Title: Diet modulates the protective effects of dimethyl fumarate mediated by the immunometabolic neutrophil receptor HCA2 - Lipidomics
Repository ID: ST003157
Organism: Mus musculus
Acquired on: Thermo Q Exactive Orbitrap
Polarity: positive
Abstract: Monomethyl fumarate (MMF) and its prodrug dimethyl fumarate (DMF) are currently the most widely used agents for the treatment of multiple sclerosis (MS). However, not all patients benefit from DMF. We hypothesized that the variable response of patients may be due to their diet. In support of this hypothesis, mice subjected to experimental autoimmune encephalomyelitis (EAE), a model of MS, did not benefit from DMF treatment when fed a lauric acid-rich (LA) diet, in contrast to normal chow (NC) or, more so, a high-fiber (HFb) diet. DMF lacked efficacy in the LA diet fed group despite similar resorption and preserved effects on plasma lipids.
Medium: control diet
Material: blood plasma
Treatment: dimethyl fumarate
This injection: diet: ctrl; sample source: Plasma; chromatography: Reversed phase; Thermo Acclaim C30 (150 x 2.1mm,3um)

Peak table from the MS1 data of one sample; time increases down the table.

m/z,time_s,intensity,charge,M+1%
1309.9901,891,2.0e6,2,157
1615.2452,891,2.0e6,1,100
1716.8270,891,1.8e6,1,81
1344.9855,891,1.7e6,-,-
1654.3236,891,1.5e6,1,49
1634.3132,891,1.4e6,1,93
1684.8420,891,1.3e6,-,-
815.7685,891,1.2e6,-,-
1271.4866,891,1.2e6,1,86
1284.4929,891,1.2e6,2,138
2462.0187,891,1.1e6,1,104
1719.3403,891,1.1e6,-,-
1247.4874,891,1.0e6,1,114
1665.3141,891,9.0e5,-,-
1689.3418,891,9.0e5,1,65
1282.9952,891,7.1e5,-,-
1278.5003,891,6.9e5,-,-
1611.3076,891,6.7e5,-,-
718.6094,891,5.3e5,-,-
785.5874,891,4.5e5,-,-
897.6341,891,3.9e5,-,-
876.6815,893,8.9e6,1,53
814.6236,893,3.2e6,-,-
962.7180,893,2.9e6,1,65
1775.3947,893,1.5e6,1,119
1589.1122,893,1.4e6,1,53
1577.6213,893,1.3e6,2,157
2297.5806,893,1.1e6,1,125
1995.9438,893,9.7e5,-,-
1691.8288,893,9.7e5,-,-
872.7301,893,9.4e5,1,50
1378.4777,893,7.9e5,-,-
1272.9887,893,6.2e5,-,-
1306.9781,893,5.7e5,-,-
1305.4707,893,4.7e5,1,108
1506.8981,897,6.7e6,1,87
732.5883,897,2.9e6,1,42
776.5902,897,1.9e6,1,48
869.6568,897,9.2e5,2,111
813.8306,897,7.6e5,-,-
